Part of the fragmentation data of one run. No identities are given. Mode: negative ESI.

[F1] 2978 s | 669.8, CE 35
m/z 646.4: 100

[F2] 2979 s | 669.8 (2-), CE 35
m/z 646.4: 100

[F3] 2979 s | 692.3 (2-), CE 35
m/z 593.3: 13
m/z 611.4: 79
m/z 612.3: 41
m/z 633.8: 50
m/z 634.5: 17
m/z 646.0: 12
m/z 668.5: 25
m/z 673.5: 20
m/z 674.8: 74
m/z 683.1: 39
m/z 1026.5: 16
m/z 1293.6: 48
m/z 1294.6: 100
m/z 1295.8: 20

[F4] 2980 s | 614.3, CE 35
m/z 483.4: 6
m/z 554.4: 100

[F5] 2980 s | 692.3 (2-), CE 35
m/z 612.5: 38
m/z 634.4: 22
m/z 646.3: 39
m/z 647.1: 14
m/z 648.6: 10
m/z 656.2: 10
m/z 669.2: 69
m/z 670.7: 13
m/z 674.7: 100
m/z 675.4: 52
m/z 683.6: 19
m/z 799.5: 9
m/z 1294.6: 34
m/z 1295.7: 22

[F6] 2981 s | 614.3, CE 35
m/z 483.4: 6
m/z 554.4: 100

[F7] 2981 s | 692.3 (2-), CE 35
m/z 611.2: 72
m/z 612.4: 26
m/z 634.0: 32
m/z 646.3: 17
m/z 647.3: 15
m/z 669.0: 37
m/z 673.5: 20
m/z 674.9: 100
m/z 682.3: 14
m/z 683.5: 33
m/z 799.6: 16
m/z 1293.5: 91
m/z 1294.7: 71
m/z 1295.8: 23

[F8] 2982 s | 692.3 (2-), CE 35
m/z 355.4: 9
m/z 470.3: 12
m/z 550.3: 12
m/z 612.5: 23
m/z 646.3: 28
m/z 669.3: 63
m/z 674.9: 100
m/z 675.6: 31
m/z 683.6: 25
m/z 1012.3: 9
m/z 1030.2: 13
m/z 1294.1: 9
m/z 1294.7: 29
m/z 1295.8: 28

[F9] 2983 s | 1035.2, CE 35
m/z 294.1: 18
m/z 521.2: 27
m/z 550.1: 33
m/z 551.3: 99
m/z 833.3: 18
m/z 872.6: 12
m/z 990.7: 24
m/z 999.3: 13
m/z 1003.6: 24
m/z 1005.7: 100
m/z 1012.4: 17
m/z 1016.7: 51
m/z 1017.7: 70
m/z 1019.5: 11

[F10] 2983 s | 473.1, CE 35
m/z 268.1: 100
m/z 269.1: 59
m/z 311.1: 7
m/z 413.2: 18
m/z 429.2: 11

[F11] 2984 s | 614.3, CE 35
m/z 483.4: 6
m/z 554.4: 100

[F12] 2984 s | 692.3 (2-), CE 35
m/z 470.4: 7
m/z 612.4: 12
m/z 646.5: 26
m/z 668.6: 6
m/z 669.3: 21
m/z 670.8: 7
m/z 674.8: 100
m/z 675.5: 31
m/z 683.7: 26
m/z 799.4: 9
m/z 889.4: 5
m/z 915.1: 4
m/z 1294.6: 13
m/z 1295.6: 16

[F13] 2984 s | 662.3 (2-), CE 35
m/z 617.8: 3
m/z 638.5: 29
m/z 639.3: 100
m/z 653.1: 3

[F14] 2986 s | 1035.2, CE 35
m/z 397.5: 14
m/z 551.5: 50
m/z 836.4: 12
m/z 905.6: 10
m/z 923.8: 11
m/z 962.6: 10
m/z 978.1: 23
m/z 990.7: 21
m/z 1000.4: 16
m/z 1005.6: 19
m/z 1008.1: 15
m/z 1011.0: 9
m/z 1016.8: 100
m/z 1017.7: 17

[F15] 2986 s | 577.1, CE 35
m/z 167.0: 9
m/z 193.2: 32
m/z 217.1: 7
m/z 235.2: 21
m/z 261.1: 20
m/z 271.1: 57
m/z 279.1: 9
m/z 323.1: 9
m/z 341.1: 7
m/z 365.0: 10
m/z 383.1: 62
m/z 401.1: 7
m/z 409.1: 57
m/z 517.1: 100

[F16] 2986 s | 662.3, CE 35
m/z 617.6: 4
m/z 618.4: 3
m/z 638.8: 100
m/z 639.5: 89

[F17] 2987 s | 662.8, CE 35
m/z 639.3: 100

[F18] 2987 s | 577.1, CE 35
m/z 167.0: 8
m/z 193.1: 32
m/z 214.9: 7
m/z 235.1: 14
m/z 261.1: 18
m/z 271.1: 43
m/z 279.1: 12
m/z 323.1: 10
m/z 339.0: 8
m/z 383.1: 63
m/z 401.2: 8
m/z 409.0: 61
m/z 433.2: 9
m/z 517.0: 100

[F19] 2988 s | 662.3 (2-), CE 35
m/z 638.8: 44
m/z 639.4: 100

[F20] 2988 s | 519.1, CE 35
m/z 269.0: 14
m/z 473.2: 100

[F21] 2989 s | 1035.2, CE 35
m/z 551.2: 65
m/z 750.2: 24
m/z 919.2: 26
m/z 924.4: 28
m/z 971.4: 23
m/z 990.8: 31
m/z 1003.5: 35
m/z 1005.5: 31
m/z 1011.2: 16
m/z 1013.0: 50
m/z 1013.8: 23
m/z 1016.7: 73
m/z 1017.8: 100
m/z 1019.9: 31

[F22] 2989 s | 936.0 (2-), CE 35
m/z 705.6: 5
m/z 726.1: 6
m/z 810.5: 13
m/z 853.1: 10
m/z 868.3: 79
m/z 869.2: 10
m/z 905.3: 16
m/z 912.3: 100
m/z 913.2: 15
m/z 918.0: 7
m/z 918.6: 17
m/z 921.3: 35
m/z 927.0: 49
m/z 927.7: 19

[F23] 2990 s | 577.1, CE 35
m/z 167.1: 9
m/z 193.1: 29
m/z 235.2: 16
m/z 261.1: 15
m/z 271.1: 30
m/z 279.0: 11
m/z 323.1: 11
m/z 339.1: 5
m/z 349.1: 6
m/z 383.1: 45
m/z 401.0: 9
m/z 409.0: 55
m/z 433.2: 6
m/z 517.0: 100

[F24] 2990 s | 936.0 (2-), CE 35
m/z 735.4: 5
m/z 769.6: 10
m/z 810.4: 6
m/z 828.1: 6
m/z 853.3: 13
m/z 859.3: 4
m/z 868.3: 100
m/z 869.2: 7
m/z 905.3: 21
m/z 912.3: 79
m/z 913.2: 9
m/z 918.3: 27
m/z 921.3: 36
m/z 927.2: 61

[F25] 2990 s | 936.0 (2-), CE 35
m/z 705.5: 5
m/z 769.6: 8
m/z 810.6: 14
m/z 853.2: 14
m/z 859.2: 5
m/z 868.2: 100
m/z 905.3: 22
m/z 912.2: 90
m/z 914.3: 7
m/z 918.1: 17
m/z 918.7: 4
m/z 921.3: 35
m/z 927.0: 25
m/z 1411.8: 4

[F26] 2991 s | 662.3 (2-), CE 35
m/z 639.3: 100

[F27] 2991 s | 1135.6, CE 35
m/z 791.2: 38
m/z 975.7: 30
m/z 979.6: 25
m/z 999.3: 20
m/z 1018.3: 21
m/z 1035.6: 20
m/z 1081.7: 22
m/z 1094.0: 35
m/z 1104.0: 79
m/z 1107.2: 23
m/z 1111.2: 25
m/z 1112.8: 100
m/z 1116.4: 76
m/z 1117.5: 89

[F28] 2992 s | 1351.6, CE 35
m/z 817.6: 14
m/z 835.5: 18
m/z 877.5: 28
m/z 991.4: 16
m/z 1009.6: 19
m/z 1025.7: 16
m/z 1043.6: 21
m/z 1187.5: 44
m/z 1189.6: 16
m/z 1205.6: 100
m/z 1247.5: 38
m/z 1291.5: 38
m/z 1309.6: 57
m/z 1333.6: 36

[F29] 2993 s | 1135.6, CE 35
m/z 541.8: 38
m/z 928.8: 29
m/z 972.6: 25
m/z 989.7: 22
m/z 1016.3: 24
m/z 1021.1: 35
m/z 1061.3: 28
m/z 1065.7: 58
m/z 1095.2: 37
m/z 1109.4: 85
m/z 1113.0: 100
m/z 1116.6: 45
m/z 1117.6: 68
m/z 1120.7: 33

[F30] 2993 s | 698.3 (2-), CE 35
m/z 615.4: 5
m/z 624.5: 3
m/z 645.3: 9
m/z 654.4: 55
m/z 675.3: 80
m/z 1231.5: 4
m/z 1291.7: 7
m/z 1351.6: 100

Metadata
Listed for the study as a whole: food metagenome, blank sample
Acquired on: LTQ-FT (Thermo Fisher Scientific)
Run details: organism: food metagenome; food: Pork hum
Data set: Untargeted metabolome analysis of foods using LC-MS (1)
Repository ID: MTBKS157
